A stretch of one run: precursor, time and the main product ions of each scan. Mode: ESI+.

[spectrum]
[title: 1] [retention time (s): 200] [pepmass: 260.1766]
Ion m/z, rel_int
159.0707, 10000
175.0645, 8661
186.0944, 4326
188.0695, 3455
176.0677, 3057
162.0590, 2824
146.0636, 2361
172.0761, 2140
147.0704, 2063
158.0637, 1633
258.1570, 1545
160.0737, 1522
198.0933, 1412
189.0786, 982
184.0793, 938
130.0710, 816
214.1211, 717
120.0466, 629

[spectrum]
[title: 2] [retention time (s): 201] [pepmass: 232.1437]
Ion m/z, rel_int
159.0703, 10000
186.0945, 8164
162.0527, 3697
175.0645, 3452
160.0727, 3095
176.0707, 2820
172.0772, 2301
130.0660, 1972
158.0657, 1288
230.1510, 1096
174.0585, 986
187.0980, 931
173.0760, 794
147.0703, 739
163.0623, 712
225.0606, 712
200.1096, 685
146.0636, 657

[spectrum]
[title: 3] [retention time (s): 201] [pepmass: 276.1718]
Ion m/z, rel_int
258.1498, 10000
175.0633, 3425
198.0938, 3203
259.1508, 2312
159.0692, 2020
184.0745, 1610
274.1824, 1421
158.0605, 1199
174.0602, 1130
162.0594, 1096
160.0758, 856
147.0672, 805
200.0735, 753
188.0670, 685
132.0433, 651
212.0991, 634
168.0814, 599
176.0665, 582

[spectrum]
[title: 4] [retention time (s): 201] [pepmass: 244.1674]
Ion m/z, rel_int
159.0722, 10000
242.1589, 2907
184.0740, 2867
172.0809, 2248
162.0531, 2209
216.1058, 2131
173.0760, 1899
160.0755, 1434
210.0952, 1395
212.1048, 1356
161.0662, 1279
174.0921, 1240
185.0883, 1085
136.0725, 1046
186.0824, 1046
147.0977, 1008
131.0710, 931
71.0673, 891

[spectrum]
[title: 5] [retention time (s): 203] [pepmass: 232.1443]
Ion m/z, rel_int
159.0698, 10000
186.0922, 6411
172.0769, 5163
162.0566, 4595
158.0624, 2511
160.0728, 2255
176.0671, 1900
145.0486, 1092
144.0447, 965
103.0549, 724
175.0662, 695
161.0743, 667
187.1073, 653
173.0868, 553
188.0594, 525
230.1573, 525
214.1309, 511
120.0466, 496

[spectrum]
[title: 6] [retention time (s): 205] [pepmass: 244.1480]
Ion m/z, rel_int
158.0633, 10000
159.0687, 9287
172.0770, 6245
162.0545, 4304
198.0871, 3948
175.0623, 3916
146.0603, 3850
184.0761, 3367
216.1049, 3269
130.0662, 3237
173.0829, 2751
197.0916, 2622
212.1142, 2491
185.0805, 2395
188.0702, 2330
160.0726, 1619
105.0378, 1521
183.0692, 1489

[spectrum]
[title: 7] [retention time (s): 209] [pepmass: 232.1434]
Ion m/z, rel_int
175.0643, 10000
147.0687, 6848
230.1562, 3496
146.0634, 2659
120.0813, 1970
148.0730, 1231
174.0834, 1231
116.0577, 1132
130.0658, 1132
159.0752, 739

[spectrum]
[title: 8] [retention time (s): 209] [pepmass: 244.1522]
Ion m/z, rel_int
159.0677, 10000
158.0630, 6349
184.0768, 4981
172.0740, 4943
186.0611, 3651
175.0618, 2776
185.0793, 2586
173.0777, 2548
146.0557, 2129
144.0445, 1863
212.1068, 1863
156.0775, 1787
167.0745, 1444
110.0740, 1331
147.0665, 1293
178.0499, 1217
160.0765, 1140
188.0589, 1102

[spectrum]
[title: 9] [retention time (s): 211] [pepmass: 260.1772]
Ion m/z, rel_int
175.0625, 10000
159.0678, 9127
172.0769, 3770
186.0906, 3578
158.0623, 3061
162.0569, 1952
188.0708, 1937
147.0684, 1693
176.0685, 1205
189.0762, 1109
146.0638, 1058
187.0888, 991
258.1550, 991
184.0723, 947
160.0701, 887
173.0800, 858
198.0920, 858
130.0676, 651

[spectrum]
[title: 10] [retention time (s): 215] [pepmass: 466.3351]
Ion m/z, rel_int
337.2551, 10000
412.2820, 6943
319.2447, 4573
158.0827, 3279
211.1421, 2920
209.1377, 2673
159.1205, 2561
213.1648, 2396
228.1521, 2396
413.2929, 2396
229.1597, 2341
157.1030, 2203
201.1633, 1901
215.1768, 1901
175.1152, 1791
225.1625, 1763
185.1286, 1681
199.1493, 1543

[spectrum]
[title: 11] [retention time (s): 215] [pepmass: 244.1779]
Ion m/z, rel_int
159.0704, 10000
146.0640, 2803
172.0763, 2205
175.0655, 2014
185.0815, 1674
184.0825, 1334
160.0755, 1252
173.0790, 1184
186.0644, 790
242.1587, 762
188.0760, 612
174.0542, 585
158.0598, 544
154.8900, 476
130.0592, 449
199.1012, 449
198.0951, 422
202.0892, 422

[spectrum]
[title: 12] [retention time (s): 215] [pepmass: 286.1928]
Ion m/z, rel_int
159.0683, 10000
184.0770, 9396
198.0922, 9333
270.1839, 8245
172.0765, 8000
175.0678, 7578
186.0614, 5333
158.0587, 4242
188.0702, 4242
160.0815, 4000
168.0831, 4000
185.0844, 3576
156.0742, 3393
174.0628, 3333
162.0547, 2667
189.0787, 2363
205.1451, 2363
271.1976, 2303

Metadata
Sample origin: Pseudomonas aeruginosa
MS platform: microTOF LC
Preparation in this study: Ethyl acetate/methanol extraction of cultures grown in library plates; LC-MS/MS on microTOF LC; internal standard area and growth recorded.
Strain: PA14
Genotype: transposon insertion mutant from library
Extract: ethyl acetate/methanol
Study: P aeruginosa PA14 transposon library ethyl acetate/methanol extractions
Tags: proteomics
Accession: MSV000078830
